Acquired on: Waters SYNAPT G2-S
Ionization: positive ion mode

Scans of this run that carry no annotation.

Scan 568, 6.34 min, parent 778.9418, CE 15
84.0818 57
86.0993 90
110.0718 48
120.0815 71
192.0830 47
196.1426 45
201.1213 49
238.0860 94
385.8892 46
595.6375 50
634.8360 45
653.2310 100
656.3463 50
719.0836 46
721.3412 50
721.8442 96
732.3641 94
748.0225 46

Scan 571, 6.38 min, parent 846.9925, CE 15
52.0378 54
53.0342 51
57.0168 49
64.9576 87
65.0042 59
66.8812 46
70.9928 59
75.9156 56
94.9926 48
102.1337 100
120.0828 47
191.9843 49
193.0939 60
209.1162 48
589.6608 50
793.9083 48
809.8755 57
839.2022 56

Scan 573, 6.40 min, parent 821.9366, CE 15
110.0713 71
297.1937 42
493.0212 39
548.2924 41
663.1806 40
669.5219 45
707.9874 43
758.6600 54
766.9946 68
778.8026 100
779.2196 59
792.3012 42
799.0887 42
799.1818 93
800.0903 46
814.8585 41
814.9789 49
817.8357 91

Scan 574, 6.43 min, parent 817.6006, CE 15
84.0810 100
110.0715 62
120.0810 71
136.0770 71
203.1913 98
519.5253 44
590.3340 61
610.6714 45
704.3575 64
731.0998 47
739.0040 50
767.7241 60
775.8822 60
794.9016 58
806.3619 86
807.1768 50
812.1802 48
813.6353 59

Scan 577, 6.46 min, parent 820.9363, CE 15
54.0288 45
55.8969 57
57.0353 39
69.0521 47
81.1010 46
87.9908 48
102.0521 43
102.9167 77
120.9121 47
130.0255 100
163.9779 73
210.8456 64
276.3364 68
343.4135 56
415.4676 45
564.7974 56
772.3310 39
790.3000 41

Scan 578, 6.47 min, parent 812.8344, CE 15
120.0803 100
136.0755 46
197.1270 38
558.9299 54
668.0930 37
734.5824 45
739.6573 66
741.3321 41
742.5467 40
761.2499 53
775.2407 62
777.3931 64
791.1688 37
794.5239 80
794.6071 76
795.0814 67
802.5090 55
808.0723 86

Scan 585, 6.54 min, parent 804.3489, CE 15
86.0966 21
110.0730 19
136.0776 7
184.0733 100
217.7608 15
316.8937 26
345.0205 12
416.4078 12
455.2162 5
491.2575 6
577.5469 6
667.0251 16
718.3414 8
737.1134 11
771.7444 8
771.9271 9
782.6738 10
799.6445 7

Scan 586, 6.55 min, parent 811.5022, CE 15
110.0725 45
136.0760 100
184.0733 96
192.8173 55
460.2174 38
601.0642 38
635.0716 40
693.0295 50
754.7263 41
766.9661 36
777.1611 81
777.7864 38
793.1707 50
795.3989 50
798.2613 69
806.8553 60
807.8985 44
809.1169 65

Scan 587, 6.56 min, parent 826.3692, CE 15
102.0548 54
149.0915 55
231.1250 68
261.1194 45
534.9190 49
638.8224 55
648.3411 100
657.2480 43
659.3255 43
711.7625 72
734.1154 51
759.8364 80
763.4849 99
786.0176 86
787.4349 47
811.7546 79
815.7217 54
822.6010 53

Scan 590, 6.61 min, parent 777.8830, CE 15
84.0807 54
91.0407 100
120.0846 41
168.1039 34
184.0728 55
217.0773 30
234.8005 73
348.4254 61
560.5273 44
596.8062 34
634.8347 61
641.2113 42
679.3792 39
726.8199 69
741.6368 37
758.5159 54
762.3851 41
775.2567 49

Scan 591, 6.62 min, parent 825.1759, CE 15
136.0753 18
152.0814 13
189.1282 100
281.2063 16
297.3561 28
396.2213 13
425.2295 13
488.6611 14
504.7912 14
566.5018 15
593.1445 18
619.8555 23
687.8423 15
758.6597 31
790.4020 23
812.5696 16
817.1642 32
820.4091 28

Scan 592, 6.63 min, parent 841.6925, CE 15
129.1003 17
214.1106 17
231.1130 21
237.7510 100
470.2550 23
481.2630 44
568.9051 17
634.4052 18
635.3444 40
648.9405 26
749.7771 27
758.3978 17
779.0766 24
793.7367 28
801.2463 21
803.7214 24
818.6584 48
837.2344 24
